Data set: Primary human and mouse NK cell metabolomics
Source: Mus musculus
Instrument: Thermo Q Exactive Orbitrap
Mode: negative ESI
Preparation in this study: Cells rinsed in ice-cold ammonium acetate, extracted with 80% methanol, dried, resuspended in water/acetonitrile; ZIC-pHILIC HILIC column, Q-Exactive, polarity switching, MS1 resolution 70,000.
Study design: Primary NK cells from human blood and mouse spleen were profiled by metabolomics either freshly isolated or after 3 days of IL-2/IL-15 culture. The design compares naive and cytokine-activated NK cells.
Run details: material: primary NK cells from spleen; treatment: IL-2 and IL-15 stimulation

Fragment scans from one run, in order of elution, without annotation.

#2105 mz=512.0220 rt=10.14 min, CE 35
  60.9919:1000
  91.0769:56

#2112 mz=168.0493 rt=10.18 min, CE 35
  67.9478:67
  68.9945:75
  81.9520:263
  91.0800:63
  125.0963:75
  132.8836:60
  168.0487:1000

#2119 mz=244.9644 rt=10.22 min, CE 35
  56.0065:394
  60.9920:1000
  85.0250:549
  91.0770:768
  143.0703:578
  150.9571:516
  164.9838:509
  199.9269:542
  205.8329:533

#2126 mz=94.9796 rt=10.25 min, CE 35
  76.9689:1000
  94.9795:306

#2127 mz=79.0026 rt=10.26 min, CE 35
  60.9920:1000

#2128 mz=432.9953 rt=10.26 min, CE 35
  60.9919:1000
  91.0758:53

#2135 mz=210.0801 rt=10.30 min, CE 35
  53.9490:35
  79.9562:86
  80.8769:47
  166.0536:1000

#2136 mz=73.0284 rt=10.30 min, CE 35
  62.9832:23
  69.9770:20
  73.0283:1000

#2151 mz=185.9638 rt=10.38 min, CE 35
  60.9918:1000
  80.0574:285
  91.0788:371
  170.0484:331

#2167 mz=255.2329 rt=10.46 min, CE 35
  52.1682:10
  87.0906:12
  244.5573:11
  255.2330:1000

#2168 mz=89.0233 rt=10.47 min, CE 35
  59.0126:45
  71.0126:23
  73.0102:76
  74.9900:23
  89.0232:1000

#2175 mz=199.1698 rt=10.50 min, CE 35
  58.9927:157
  68.9946:224
  91.0750:55
  91.0799:78
  111.0803:43
  128.9960:699
  146.9870:87
  190.0035:51
  199.1698:1000

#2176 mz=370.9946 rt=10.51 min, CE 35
  60.9919:1000
  91.0787:31

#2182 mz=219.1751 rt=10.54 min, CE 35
  54.9788:30
  57.0333:44
  73.0083:29
  87.0077:68
  91.0767:54
  201.1127:71
  219.1754:1000

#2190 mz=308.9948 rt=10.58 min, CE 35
  60.9920:1000
  91.0774:36

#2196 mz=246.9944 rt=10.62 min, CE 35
  60.9920:1000

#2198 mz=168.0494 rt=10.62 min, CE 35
  68.9948:71
  81.9519:403
  81.9601:65
  82.0318:61
  123.9743:76
  125.0966:154
  165.9453:76
  168.0487:1000

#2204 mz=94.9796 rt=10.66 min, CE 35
  76.9689:1000
  94.9796:307

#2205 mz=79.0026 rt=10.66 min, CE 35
  60.9920:1000

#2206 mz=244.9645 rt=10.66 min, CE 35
  57.0334:333
  60.9919:1000
  91.0777:340
  97.0495:242

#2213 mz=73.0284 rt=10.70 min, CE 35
  54.8002:20
  64.7846:19
  73.0284:1000

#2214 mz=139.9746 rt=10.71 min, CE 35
  58.0700:69
  60.9920:347
  73.0286:84
  74.9927:208
  78.9580:516
  122.9060:1000

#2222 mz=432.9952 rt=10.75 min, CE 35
  60.9920:1000
  91.0789:37

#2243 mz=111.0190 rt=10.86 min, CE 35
  73.9959:46
  74.9799:45
  82.1018:42
  111.0190:1000

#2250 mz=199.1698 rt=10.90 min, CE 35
  58.9928:231
  68.9946:254
  79.8817:41
  83.0443:47
  88.0538:52
  91.0751:58
  91.0796:51
  99.0053:64
  122.9769:49
  128.9960:776
  146.9862:98
  148.0004:46
  199.1698:1000

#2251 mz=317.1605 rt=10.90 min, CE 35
  63.6678:438
  91.0787:1000
  97.0968:544
  100.6091:568
  142.4629:505
  218.0226:512
  295.3913:575

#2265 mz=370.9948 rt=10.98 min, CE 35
  60.9920:1000
  91.0771:35

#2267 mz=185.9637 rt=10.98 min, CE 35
  60.9919:1000
  61.9952:462
  80.8884:253

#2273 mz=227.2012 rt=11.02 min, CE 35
  57.0044:40
  72.1050:48
  91.0742:47
  91.0790:115
  112.9989:55
  148.9600:56
  174.1823:53
  181.0607:56
  227.2015:1000

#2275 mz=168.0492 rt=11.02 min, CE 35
  79.9568:56
  81.9521:416
  81.9603:83
  106.8951:56
  125.0969:76
  135.8886:61
  153.0059:93
  168.0488:1000

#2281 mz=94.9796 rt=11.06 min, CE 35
  76.9689:1000
  94.9795:288

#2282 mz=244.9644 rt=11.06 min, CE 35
  57.0333:115
  60.9919:1000
  63.0277:88
  166.1254:100
  180.0875:134

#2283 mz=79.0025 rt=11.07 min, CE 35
  58.9927:35
  60.9919:1000

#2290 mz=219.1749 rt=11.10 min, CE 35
  57.0333:37
  73.0286:36
  87.0078:50
  157.0854:55
  201.1121:89
  219.1751:1000

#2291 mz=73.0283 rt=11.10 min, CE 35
  60.4376:25
  73.0283:1000

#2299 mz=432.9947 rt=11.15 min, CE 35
  60.9919:1000
  91.0775:36

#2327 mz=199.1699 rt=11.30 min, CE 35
  54.0508:42
  58.9926:166
  59.9886:38
  59.9943:44
  68.9944:130
  91.0759:46
  111.0808:53
  128.9958:729
  146.9862:71
  155.1065:57
  199.1696:1000

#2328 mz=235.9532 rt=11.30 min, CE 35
  59.6650:45
  61.3233:39
  61.9872:1000
  126.7957:50
  199.0148:55
  229.7863:53

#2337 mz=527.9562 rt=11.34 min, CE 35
  91.0772:1000
  121.1316:307
  211.7959:317
  278.8717:470
  368.8278:318
  385.1493:365
  390.1218:347

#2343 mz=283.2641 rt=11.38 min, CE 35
  91.0796:96
  123.1055:83
  202.9426:79
  283.2645:1000

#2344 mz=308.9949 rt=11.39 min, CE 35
  60.9919:1000

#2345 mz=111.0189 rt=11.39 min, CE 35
  57.2144:41
  60.5105:45
  72.6680:45
  78.8906:50
  86.2109:55
  111.0190:1000

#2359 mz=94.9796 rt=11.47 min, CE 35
  76.9689:1000
  94.9795:311

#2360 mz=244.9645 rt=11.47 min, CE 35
  57.0334:146
  60.9919:1000
  87.0076:246
  156.8895:137

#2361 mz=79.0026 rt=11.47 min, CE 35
  60.9920:1000

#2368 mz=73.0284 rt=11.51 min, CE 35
  53.6508:17
  55.7098:20
  69.0618:17
  73.0283:1000

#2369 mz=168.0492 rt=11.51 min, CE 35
  54.0476:60
  81.9518:422
  81.9603:71
  123.0091:91
  125.0967:158
  153.0063:95
  168.0485:1000

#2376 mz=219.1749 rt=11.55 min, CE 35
  90.9638:31
  91.0774:71
  157.0860:43
  201.1127:40
  219.1752:1000

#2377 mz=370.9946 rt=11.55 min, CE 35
  60.9920:1000
  91.0796:30

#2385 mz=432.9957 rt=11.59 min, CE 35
  60.9919:1000
  91.0789:44

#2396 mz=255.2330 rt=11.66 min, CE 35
  52.9892:9
  58.9202:10
  67.9290:9
  96.9590:18
  101.9613:10
  128.0485:9
  153.0613:11
  155.9805:10
  172.9095:11
  255.2331:1000

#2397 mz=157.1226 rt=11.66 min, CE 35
  90.9700:24
  94.9795:20
  113.0598:86
  157.1226:1000

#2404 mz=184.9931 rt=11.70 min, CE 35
  60.9920:1000
  114.9571:578

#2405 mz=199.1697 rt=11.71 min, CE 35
  58.9926:173
  65.0608:40
  68.9946:215
  83.9893:48
  128.9959:740
  146.9871:99
  149.0705:54
  199.1696:1000

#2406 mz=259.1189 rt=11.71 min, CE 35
  87.0077:1000
  91.0779:811
  113.0598:896
  127.0397:683
  151.1348:723
  259.1190:991

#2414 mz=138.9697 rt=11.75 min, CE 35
  79.9562:406
  80.9641:96
  81.8735:57
  94.9797:1000
  104.1107:51
  113.9347:69
  130.9261:59
  138.9700:193

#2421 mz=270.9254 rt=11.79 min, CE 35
  62.9069:46
  65.0987:46
  70.0986:48
  87.9872:52
  91.0766:51
  96.9590:1000
  121.9234:54
  166.0536:87
  235.0008:49
  253.1438:52

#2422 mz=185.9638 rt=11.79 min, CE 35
  58.8923:267
  60.9920:1000
  61.9953:498
  70.9896:301
  91.0774:394
  115.9608:316

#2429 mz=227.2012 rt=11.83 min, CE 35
  91.0779:169
  220.0239:54
  227.2017:1000

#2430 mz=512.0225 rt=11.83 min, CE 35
  60.9920:1000
  91.0754:42
